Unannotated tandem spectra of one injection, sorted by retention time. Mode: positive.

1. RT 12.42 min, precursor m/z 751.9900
major: 249.900 288.126 321.234 330.151 452.267 455.788 521.467 540.359 563.828 582.730 631.798 665.171 689.546 718.469 733.555.

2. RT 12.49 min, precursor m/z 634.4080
major: 230.167 261.061 295.143 302.150 322.227 327.018 332.204 336.212 353.250 410.247 410.305 425.047 459.171 488.542 528.330 557.211 567.333 579.393 594.966 596.362 607.345 617.457.

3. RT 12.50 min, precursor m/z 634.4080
major: 164.911 223.137 323.188 337.201 353.316 371.177 373.162 419.664 421.173 429.990 457.098 489.094 493.372 498.295 523.571 535.357 545.410 552.877 576.440 607.389 619.218 634.411.

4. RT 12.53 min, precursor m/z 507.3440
major: 275.106 385.237 427.234 443.026 465.990 507.338. minor: 133.084 167.061 201.089 233.193 251.114 347.287 365.815 368.917 382.974 384.824 385.814 403.305 461.359 467.208.

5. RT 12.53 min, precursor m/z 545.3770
major: 141.057 166.092 198.997 201.083 215.150 219.120 244.846 245.132 260.941 271.195 296.104 346.169 400.348 424.330 458.318 464.401 500.284 505.346 511.389 528.278.

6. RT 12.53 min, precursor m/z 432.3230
major: 73.041 99.044 118.979 123.945 125.026 157.028 166.168 203.026 217.083 221.153 237.126 249.181 258.120 330.148 369.100 407.237 414.332.

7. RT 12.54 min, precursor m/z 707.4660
major: 707.474. minor: 154.892 173.117 224.975 250.902 260.112 344.210 413.883 453.967 470.006 501.383 511.220 591.838 611.499 616.411 634.361 642.268 662.408 684.788 690.288 691.597 694.616.

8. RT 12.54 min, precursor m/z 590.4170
major: 236.230 255.952 256.954 278.171 310.843 317.236 334.221 363.147 367.276 369.215 385.787 390.320 419.991 439.371 515.396 545.356 550.914 573.491.

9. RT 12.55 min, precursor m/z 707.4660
major: 707.464. minor: 225.112 228.142 271.133 385.122 415.035 421.216 421.764 430.226 432.255 465.344 541.094 549.296 602.933 626.407 649.452 654.995 661.427 662.430 663.066 667.223 689.388.

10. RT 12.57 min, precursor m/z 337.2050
major: 256.262 256.278. minor: 96.078 105.067 116.108 121.059 125.030 136.045 139.112 163.075 164.925 191.111 203.035 205.118 213.067 223.089 233.115 235.139 250.186 278.106 279.082 294.200.

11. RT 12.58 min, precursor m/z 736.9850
major: 696.280 736.995. minor: 227.221 409.315 425.219 475.038 632.332 635.837 655.945 701.465 709.382.

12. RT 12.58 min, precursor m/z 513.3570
major: 64.975 82.943 89.060 123.043 133.084 177.118 215.042 274.066 284.271 285.840 340.247 351.032 357.153 370.136 399.273 415.928 431.017 453.420.

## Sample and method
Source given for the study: cover crops
Study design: Root exudates of about 19 cover crop species were profiled by untapped LC-MS/MS in data-dependent acquisition mode. Each species has about three replicates, alongside pooled QC and blank samples. The design supports comparing exudate profiles between species.
Preparation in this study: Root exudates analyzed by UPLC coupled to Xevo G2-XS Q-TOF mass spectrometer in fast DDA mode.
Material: root exudate
Dataset: CoverCrop RootExudates LCMS/MS DDA
Accession: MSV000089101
